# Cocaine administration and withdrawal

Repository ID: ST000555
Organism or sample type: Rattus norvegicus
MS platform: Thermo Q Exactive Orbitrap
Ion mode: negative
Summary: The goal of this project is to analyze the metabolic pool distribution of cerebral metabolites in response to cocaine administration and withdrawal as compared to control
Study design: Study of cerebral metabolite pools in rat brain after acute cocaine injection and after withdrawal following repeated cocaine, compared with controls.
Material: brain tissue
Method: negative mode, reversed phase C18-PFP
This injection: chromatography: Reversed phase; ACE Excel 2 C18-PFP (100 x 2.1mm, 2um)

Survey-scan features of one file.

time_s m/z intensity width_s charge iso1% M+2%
347 550.3 3.5e4 3 - - -
347 272.4 3.1e4 1 - - -
347 707.1 3.0e4 4 - - -
347 565.3 3.0e4 2 - - -
347 925.4 2.9e4 3 - - -
347 708.0 2.8e4 2 - - -
347 850.5 2.7e4 2 1 58 -
347 691.1 2.7e4 2 1 71 -
347 701.4 2.4e4 1 - - -
347 591.8 2.4e4 2 - - -
347 699.3 2.3e4 3 1 67 -
347 752.8 2.2e4 1 - - -
347 414.9 2.1e4 4 - - -
347 952.3 2.1e4 3 - - -
347 518.5 2.0e4 4 - - -
347 369.4 2.0e4 3 - - -
347 225.2 1.9e4 2 - - -
347 665.3 1.9e4 7 - - -
347 862.1 1.6e4 3 - - -
347 169.2 1.6e4 4 - - -
347 823.3 1.4e4 3 - - -
347 552.4 1.3e4 2 - - -
347 933.0 1.1e4 4 - - -
347 423.2 9.8e3 3 - - -
347 859.9 9.7e3 5 - - -
347 918.3 9.5e3 4 - - -
347 231.3 9.5e3 2 - - -
347 912.4 8.4e3 3 - - -
347 853.5 8.3e3 4 - - -
347 221.1 7.9e3 6 - - -
347 738.6 7.9e3 3 - - -
347 755.5 7.6e3 4 - - -
347 469.4 7.1e3 7 - - -
348 554.2 5.7e4 2 1 36 -
348 313.1 5.7e4 2 - - -
348 387.2 5.5e4 2 - - -
348 296.4 4.0e4 2 - - -
348 674.7 3.9e4 11 - - -
348 926.4 3.3e4 2 1 74 -
348 550.9 3.1e4 3 - - -
348 726.9 2.7e4 1 - - -
348 627.4 2.5e4 2 - - -
348 373.3 2.1e4 4 - - -
348 975.3 2.1e4 2 - - -
348 953.9 1.9e4 3 - - -
348 575.4 1.8e4 3 - - -
348 516.4 1.8e4 4 - - -
348 187.2 1.7e4 2 - - -
348 189.1 1.7e4 4 - - -
348 340.2 1.4e4 1 - - -
348 680.9 1.4e4 4 - - -
348 671.4 1.3e4 4 - - -
348 763.5 1.2e4 4 - - -
348 776.5 1.2e4 4 - - -
348 935.4 1.0e4 3 1 79 -
348 229.2 9.8e3 5 - - -
348 865.4 9.5e3 5 - - -
348 248.3 9.0e3 3 - - -
348 512.3 8.9e3 5 - - -
348 487.0 8.8e3 7 - - -
348 910.5 8.6e3 2 - - -
348 452.5 8.5e3 2 - - -
348 462.6 8.4e3 5 - - -
348 883.2 7.6e3 3 - - -
348 785.8 7.2e3 3 - - -
348 723.7 6.2e3 3 - - -
348 203.1 6.1e3 3 - - -
348 398.8 2.6e4 4 - - -
348 538.6 2.5e4 5 - - -
348 698.4 2.5e4 5 - - -
348 356.5 2.4e4 2 - - -
348 327.2 1.5e4 4 - - -
348 307.3 1.5e4 4 - - -
348 397.2 1.4e4 4 - - -
348 411.3 1.3e4 4 - - -
348 790.5 1.2e4 3 - - -
348 155.0 1.2e4 2 - - -
348 453.3 1.2e4 2 - - -
348 768.5 1.0e4 3 - - -
348 666.9 9.0e3 3 - - -
348 881.2 8.6e3 4 - - -
348 769.9 7.5e3 4 - - -
348 722.7 6.9e3 5 - - -
348 163.2 6.2e3 3 - - -
349 760.6 4.5e4 5 - - -
349 161.1 2.7e4 3 - - -
349 205.2 2.1e4 4 - - -
349 555.2 1.8e4 3 - - -
349 654.8 1.6e4 6 - - -
349 955.9 1.3e4 2 - - -
349 598.0 1.2e4 2 - - -
349 922.4 1.1e4 4 - - -
349 982.5 1.1e4 4 - - -
349 805.9 8.3e3 3 - - -
349 459.4 3.8e4 5 - - -
349 504.5 2.1e4 2 - - -
349 649.6 2.0e4 3 - - -
349 728.7 1.8e4 4 1 60 -
349 647.7 1.7e4 4 - - -
349 791.7 1.5e4 17 - - -
